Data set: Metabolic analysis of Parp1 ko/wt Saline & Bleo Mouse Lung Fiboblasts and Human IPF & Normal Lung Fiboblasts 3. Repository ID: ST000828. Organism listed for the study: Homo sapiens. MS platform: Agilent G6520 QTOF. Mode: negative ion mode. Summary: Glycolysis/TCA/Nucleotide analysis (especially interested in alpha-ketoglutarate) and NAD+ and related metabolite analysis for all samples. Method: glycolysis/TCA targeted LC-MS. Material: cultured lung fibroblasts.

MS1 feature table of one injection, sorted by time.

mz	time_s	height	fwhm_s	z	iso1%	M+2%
984.991	214	5.2e2	19	-	-	-
282.252	215	4.5e2	13	-	-	-
192.957	215	4.5e2	13	-	-	-
316.062	216	6.3e2	47	-	-	-
265.146	216	5.3e2	6	-	-	-
286.909	217	4.4e2	6	-	-	-
176.991	219	9.4e2	8	-	-	-
423.093	219	6.6e2	15	-	-	-
286.103	219	6.3e2	28	-	-	-
725.519	219	5.1e2	15	-	-	-
256.991	219	4.3e2	10	-	-	-
250.036	220	6.3e2	7	-	-	-
684.596	220	5.4e2	49	-	-	-
694.963	220	4.8e2	15	-	-	-
481.965	220	4.6e2	8	-	-	-
271.156	221	5.6e2	14	-	-	-
312.905	221	5.3e2	12	-	-	-
299.004	222	7.0e2	9	-	-	-
174.989	223	6.4e2	5	-	-	-
130.995	223	5.8e2	15	-	-	-
209.070	225	6.8e2	34	-	-	-
250.041	225	6.1e2	8	-	-	-
276.048	225	4.4e2	11	-	-	-
271.084	226	7.2e2	28	-	-	-
150.931	226	5.9e2	7	-	-	-
390.819	226	5.1e2	7	-	-	-
305.019	227	8.1e2	14	-	-	-
994.029	227	6.2e2	13	-	-	-
280.978	227	4.7e2	18	-	-	-
1010.026	227	4.6e2	14	-	-	-
423.086	228	6.0e2	9	-	-	-
249.972	228	5.2e2	19	-	-	-
303.229	228	4.6e2	14	-	-	-
417.068	229	7.4e2	27	-	-	-
984.997	229	5.1e2	6	-	-	-
94.924	229	4.7e2	31	-	-	-
867.004	229	4.4e2	9	-	-	-
250.037	230	6.7e2	6	-	-	-
293.180	230	5.8e2	10	-	-	-
152.932	231	7.5e2	53	-	-	-
138.019	231	4.7e2	9	-	-	-
152.937	232	5.1e2	8	-	-	-
312.911	232	5.1e2	7	-	-	-
724.489	232	4.7e2	10	-	-	-
130.087	233	9.0e2	44	-	-	-
232.925	233	8.5e2	28	-	-	-
116.071	233	5.3e2	13	-	-	-
282.252	233	4.8e2	11	-	-	-
347.005	235	6.7e2	9	-	-	-
481.966	235	4.9e2	9	-	-	-
187.098	235	4.8e2	14	-	-	-
330.918	236	8.0e2	36	-	-	-
999.021	236	6.6e2	15	-	-	-
142.022	236	4.8e2	6	-	-	-
357.930	237	9.2e2	55	-	-	-
176.991	237	8.8e2	14	-	-	-
305.014	237	8.2e2	10	-	-	-
994.021	237	6.5e2	7	-	-	-
303.232	237	4.9e2	8	-	-	-
339.030	238	6.5e2	19	-	-	-
423.097	238	6.1e2	10	-	-	-
249.975	239	4.9e2	13	-	-	-
142.020	241	6.5e2	7	-	-	-
136.891	241	6.4e2	42	-	-	-
118.968	241	6.0e2	9	-	-	-
345.009	241	5.7e2	6	-	-	-
171.101	242	8.9e2	67	-	-	-
345.087	242	8.7e2	10	-	-	-
757.978	242	8.0e2	37	-	-	-
242.176	242	5.9e2	20	-	-	-
388.815	242	5.5e2	19	-	-	-
223.020	243	9.1e2	61	-	-	-
885.552	243	7.9e2	32	1	63	-
999.014	243	7.5e2	24	-	-	-
796.016	244	7.1e2	7	-	-	-
211.064	244	5.9e2	22	-	-	-
293.175	244	4.6e2	9	-	-	-
330.916	245	8.9e2	12	-	-	-
449.097	246	5.6e2	51	-	-	-
235.178	247	9.3e2	21	-	-	-
257.241	247	6.5e2	11	-	-	-
1008.003	248	8.5e2	27	-	-	-
603.958	248	8.4e2	26	-	-	-
174.991	248	8.3e2	25	-	-	-
262.062	248	7.1e2	13	-	-	-
183.001	248	6.1e2	7	-	-	-
909.051	248	5.6e2	21	-	-	-
116.071	249	5.8e2	10	-	-	-
195.031	249	5.2e2	8	-	-	-
134.046	250	5.8e2	16	-	-	-
286.910	250	5.5e2	15	-	-	-
380.987	250	5.2e2	9	-	-	-
305.247	250	5.0e2	5	-	-	-
269.244	251	8.2e2	16	-	-	-
151.052	251	6.5e2	30	-	-	-
150.937	251	6.3e2	9	-	-	-
194.906	251	4.6e2	11	-	-	-
113.022	252	5.5e2	24	-	-	-
185.152	252	5.4e2	7	-	-	-
250.039	253	7.6e2	22	-	-	-
884.005	253	7.1e2	75	-	-	-
347.004	253	6.2e2	7	-	-	-
265.145	253	5.6e2	7	-	-	-
352.854	253	4.4e2	16	-	-	-
387.007	255	5.4e2	16	-	-	-
303.230	255	4.3e2	7	-	-	-
194.904	256	4.9e2	13	-	-	-
386.818	257	4.5e2	19	-	-	-
435.082	258	9.2e2	99	-	-	-
177.035	258	6.9e2	14	-	-	-
276.050	258	5.9e2	31	-	-	-
225.079	260	6.9e2	24	-	-	-
211.059	260	6.3e2	9	-	-	-
311.170	260	5.4e2	32	-	-	-
867.000	260	4.3e2	17	-	-	-
982.298	261	5.3e2	6	-	-	-
174.953	261	4.5e2	5	-	-	-
271.154	262	5.0e2	11	-	-	-
194.907	262	4.4e2	6	-	-	-
181.003	263	5.6e2	10	-	-	-
118.970	263	5.3e2	10	-	-	-
282.251	263	5.0e2	25	-	-	-
345.013	263	4.8e2	8	-	-	-
388.815	264	5.2e2	19	-	-	-
330.919	265	6.5e2	21	-	-	-
866.000	265	4.4e2	16	-	-	-
187.095	265	4.4e2	14	-	-	-
303.235	266	7.2e2	11	-	-	-
316.062	266	5.5e2	26	-	-	-
725.520	266	4.8e2	20	-	-	-
242.178	267	4.4e2	8	-	-	-
303.231	268	6.2e2	18	-	-	-
449.101	268	5.7e2	16	-	-	-
116.071	268	5.2e2	23	-	-	-
329.091	268	5.0e2	21	-	-	-
388.820	268	4.5e2	23	-	-	-
271.086	269	9.3e2	26	-	-	-
94.924	269	5.1e2	12	-	-	-
152.933	270	5.3e2	9	-	-	-
305.022	271	8.4e2	10	-	-	-
232.924	271	6.9e2	26	-	-	-
340.993	271	5.3e2	11	-	-	-
1010.009	271	4.4e2	13	-	-	-
192.957	272	5.1e2	49	-	-	-
724.491	272	4.5e2	15	-	-	-
780.026	273	9.1e2	59	-	-	-
199.167	273	6.2e2	12	-	-	-
345.092	273	5.4e2	18	-	-	-
211.062	275	6.2e2	9	-	-	-
249.971	275	4.7e2	6	-	-	-
305.249	276	5.6e2	10	-	-	-
1007.998	277	9.6e2	147	-	-	-
969.000	277	7.6e2	22	-	-	-
709.942	277	6.0e2	17	-	-	-
130.993	277	5.8e2	61	-	-	-
387.017	277	5.8e2	26	-	-	-
174.954	277	4.5e2	13	-	-	-
897.011	278	6.9e2	11	-	-	-
150.933	278	6.4e2	25	-	-	-
796.022	279	8.2e2	28	-	-	-
151.049	279	8.0e2	20	-	-	-
223.021	279	7.5e2	20	-	-	-
884.007	279	6.4e2	16	-	-	-
332.918	279	5.5e2	20	-	-	-
1036.067	279	4.8e2	51	-	-	-
429.010	279	4.6e2	36	-	-	-
176.990	280	7.7e2	11	-	-	-
481.965	280	6.8e2	19	-	-	-
113.020	280	5.9e2	55	-	-	-
271.158	280	4.7e2	7	-	-	-
357.929	281	7.2e2	39	-	-	-
340.989	281	5.6e2	5	-	-	-
279.233	281	5.1e2	9	-	-	-
1010.020	281	4.5e2	10	-	-	-
345.086	282	7.3e2	35	-	-	-
286.102	282	5.5e2	57	-	-	-
265.146	282	5.2e2	5	-	-	-
325.179	282	4.6e2	6	-	-	-
968.989	283	7.4e2	7	-	-	-
303.231	283	6.0e2	11	-	-	-
311.167	284	5.8e2	20	-	-	-
985.001	285	4.5e2	10	-	-	-
347.094	285	4.4e2	11	-	-	-
1006.978	286	5.0e2	37	-	-	-
262.058	286	4.8e2	11	-	-	-
280.978	287	6.0e2	17	-	-	-
201.037	287	4.6e2	12	-	-	-
417.073	288	7.6e2	26	-	-	-
271.160	288	6.1e2	16	-	-	-
180.995	288	5.6e2	6	-	-	-
293.177	289	6.9e2	44	-	-	-
199.170	290	9.3e2	18	-	-	-
187.095	290	5.6e2	15	-	-	-
724.491	290	5.4e2	6	-	-	-
312.907	290	5.2e2	61	-	-	-
152.933	290	5.0e2	13	-	-	-
235.176	291	9.7e2	13	-	-	-
230.982	291	6.8e2	12	-	-	-
325.012	291	6.7e2	17	-	-	-
211.063	291	6.0e2	23	-	-	-
242.173	291	5.2e2	14	-	-	-
232.924	292	8.2e2	25	-	-	-
269.245	292	7.0e2	14	-	-	-
177.041	292	7.0e2	7	-	-	-
225.079	292	6.9e2	34	-	-	-
380.992	292	6.2e2	13	-	-	-
1034.980	292	5.9e2	9	-	-	-
305.245	293	4.7e2	6	-	-	-
171.101	294	8.2e2	50	-	-	-
195.030	295	5.2e2	7	-	-	-
388.814	295	4.8e2	8	-	-	-
257.924	295	4.5e2	6	-	-	-
330.916	296	8.6e2	49	-	-	-
277.044	296	4.4e2	13	-	-	-
345.011	298	5.0e2	11	-	-	-
209.068	299	8.2e2	55	-	-	-
136.890	300	7.5e2	44	-	-	-
380.983	300	7.2e2	10	-	-	-
250.041	300	6.3e2	9	-	-	-
116.072	300	5.6e2	31	-	-	-
152.934	300	5.1e2	8	-	-	-
158.081	300	5.0e2	16	-	-	-
449.099	300	4.8e2	5	-	-	-
174.991	301	9.7e2	37	-	-	-
130.996	301	6.3e2	5	-	-	-
984.986	301	4.5e2	6	-	-	-
185.154	302	5.8e2	24	-	-	-
305.249	302	5.8e2	20	-	-	-
269.245	303	9.0e2	24	-	-	-
209.934	303	5.0e2	15	-	-	-
173.955	303	4.7e2	24	-	-	-
311.170	304	6.6e2	19	-	-	-
189.007	304	6.0e2	13	-	-	-
187.095	304	5.0e2	8	-	-	-
230.985	305	6.3e2	9	-	-	-
286.909	305	6.2e2	10	-	-	-
969.009	306	4.7e2	5	-	-	-
387.012	307	4.8e2	8	-	-	-
298.999	308	8.3e2	29	-	-	-
194.905	308	5.2e2	28	-	-	-
136.933	308	5.0e2	9	-	-	-
330.976	309	4.7e2	6	-	-	-
112.984	310	7.7e2	17	-	-	-
311.164	310	5.8e2	10	-	-	-
280.977	310	5.1e2	24	-	-	-
449.097	310	4.3e2	7	-	-	-
347.008	311	8.4e2	49	-	-	-
435.085	311	8.4e2	61	-	-	-
345.084	311	8.2e2	26	-	-	-
345.007	311	7.8e2	7	-	-	-
427.009	311	6.9e2	13	-	-	-
325.012	312	5.7e2	7	-	-	-
293.173	312	5.3e2	5	-	-	-
232.921	313	7.5e2	4	-	-	-
340.990	313	7.5e2	7	-	-	-
316.059	313	6.5e2	12	-	-	-
380.992	313	5.3e2	7	-	-	-
994.027	314	6.3e2	56	-	-	-
347.089	314	4.4e2	16	-	-	-
195.032	315	5.6e2	12	-	-	-
116.073	317	4.8e2	9	-	-	-
417.073	318	7.6e2	21	-	-	-
293.178	318	6.4e2	23	-	-	-
725.525	318	6.0e2	10	-	-	-
265.008	318	5.9e2	11	-	-	-
935.972	318	5.9e2	9	-	-	-
388.815	318	5.3e2	25	-	-	-
591.980	318	5.2e2	9	-	-	-
981.707	318	5.0e2	7	-	-	-
387.019	319	9.8e2	15	-	-	-
201.038	319	9.0e2	15	-	-	-
469.015	319	8.6e2	7	-	-	-
345.011	319	8.3e2	14	-	-	-
347.011	319	8.0e2	16	-	-	-
150.933	319	8.0e2	16	-	-	-
183.002	319	7.8e2	13	-	-	-
858.978	319	7.7e2	23	-	-	-
429.006	319	7.3e2	8	-	-	-
142.020	319	6.4e2	38	-	-	-
757.975	319	6.1e2	43	-	-	-
197.064	319	5.6e2	7	-	-	-
179.011	319	5.6e2	9	-	-	-
692.976	319	5.3e2	12	-	-	-
840.003	319	5.3e2	8	-	-	-
727.547	319	4.5e2	4	-	-	-
330.978	319	4.5e2	13	-	-	-
469.942	320	9.5e2	10	-	-	-
882.996	320	8.3e2	15	1	85	-
1034.988	320	8.0e2	11	-	-	-
242.175	320	7.8e2	16	-	-	-
1005.010	320	6.0e2	134	-	-	-
858.967	320	5.8e2	11	-	-	-
249.975	320	5.5e2	8	-	-	-
1010.016	320	5.3e2	27	-	-	-
866.004	320	4.5e2	9	-	-	-
969.004	321	9.1e2	11	-	-	-
185.153	321	7.0e2	6	-	-	-
694.957	321	6.0e2	13	-	-	-
709.937	321	5.9e2	19	-	-	-
181.004	321	5.8e2	14	-	-	-
924.042	321	5.8e2	17	-	-	-
280.977	321	5.8e2	8	-	-	-
282.248	321	5.7e2	9	-	-	-
265.147	321	5.6e2	34	-	-	-
1032.003	321	5.4e2	25	-	-	-
952.014	321	5.3e2	6	-	-	-
230.984	321	4.8e2	10	-	-	-
781.998	321	4.7e2	20	-	-	-
174.955	322	5.7e2	35	-	-	-
286.103	322	5.1e2	16	-	-	-
152.932	323	7.3e2	36	-	-	-
230.987	323	6.1e2	12	-	-	-
201.034	323	5.6e2	7	-	-	-
118.968	323	4.8e2	14	-	-	-
377.083	323	4.5e2	15	-	-	-
235.181	324	9.1e2	8	-	-	-
130.992	327	7.1e2	81	-	-	-
215.036	327	5.3e2	12	-	-	-
299.006	328	8.1e2	14	-	-	-
279.232	329	7.9e2	25	-	-	-
185.025	330	9.2e2	8	-	-	-
345.089	330	8.6e2	10	-	-	-
265.153	330	4.6e2	6	-	-	-
435.079	331	7.3e2	30	-	-	-
449.099	331	5.8e2	18	-	-	-
330.918	333	9.0e2	93	-	-	-
211.064	333	5.1e2	20	-	-	-
177.041	334	7.2e2	34	-	-	-
340.994	334	5.5e2	8	-	-	-
311.170	334	5.0e2	12	-	-	-
249.974	335	6.7e2	44	-	-	-
136.935	335	5.2e2	27	-	-	-
180.993	335	5.0e2	15	-	-	-
316.059	335	5.0e2	7	-	-	-
265.149	336	6.1e2	15	-	-	-
387.013	336	5.3e2	16	-	-	-
262.064	336	5.0e2	11	-	-	-
329.090	336	4.9e2	16	-	-	-
989.009	336	4.7e2	6	-	-	-
185.029	337	9.7e2	16	-	-	-
280.978	337	6.2e2	14	-	-	-
150.935	337	6.1e2	8	-	-	-
138.018	338	8.0e2	22	-	-	-
325.022	338	5.8e2	8	-	-	-
271.156	338	5.0e2	10	-	-	-
209.070	339	5.9e2	11	-	-	-
593.976	339	5.3e2	24	-	-	-
357.934	339	5.3e2	15	-	-	-
269.249	341	6.4e2	9	-	-	-
293.177	341	5.3e2	6	-	-	-
347.087	342	4.7e2	10	-	-	-
171.101	343	6.4e2	15	-	-	-
116.072	344	7.4e2	74	-	-	-
357.928	344	6.8e2	23	-	-	-
174.954	344	6.0e2	12	-	-	-
984.985	344	5.7e2	13	-	-	-
194.903	344	4.5e2	6	-	-	-
709.940	345	5.5e2	6	-	-	-
1034.988	345	5.5e2	18	-	-	-
187.098	345	5.1e2	12	-	-	-
332.913	345	4.4e2	10	-	-	-
279.230	347	6.4e2	9	-	-	-
269.245	348	7.8e2	25	-	-	-
303.230	348	5.5e2	13	-	-	-
210.931	349	9.8e2	28	-	-	-
423.086	349	4.9e2	15	-	-	-
969.000	350	7.6e2	5	-	-	-
192.957	350	4.8e2	10	-	-	-
386.818	350	4.4e2	8	-	-	-
417.075	351	6.9e2	23	-	-	-
180.998	351	6.6e2	10	-	-	-
113.020	351	6.2e2	27	-	-	-
305.245	351	5.1e2	9	-	-	-
311.167	351	4.7e2	11	-	-	-
388.818	352	5.7e2	7	-	-	-
174.988	354	7.8e2	23	-	-	-
603.953	356	5.6e2	8	-	-	-
332.918	356	4.9e2	12	-	-	-
151.050	357	5.8e2	13	-	-	-
271.088	357	4.9e2	8	-	-	-
423.092	357	4.5e2	55	-	-	-
989.010	358	5.0e2	12	-	-	-
1005.011	358	4.8e2	27	-	-	-
276.051	358	4.7e2	16	-	-	-
305.017	359	8.3e2	30	-	-	-
225.080	359	6.4e2	11	-	-	-
223.022	360	8.7e2	38	-	-	-
305.250	360	6.1e2	23	-	-	-
757.976	360	5.9e2	29	-	-	-
192.959	360	5.3e2	14	-	-	-
380.994	360	5.3e2	13	-	-	-
293.177	362	5.3e2	20	-	-	-
332.915	363	5.4e2	4	-	-	-
130.088	364	6.0e2	17	-	-	-
211.063	364	5.6e2	29	-	-	-
150.933	365	7.7e2	31	-	-	-
242.178	365	4.9e2	10	-	-	-
606.999	365	4.5e2	9	-	-	-
299.002	366	8.6e2	44	-	-	-
271.155	366	5.0e2	19	-	-	-
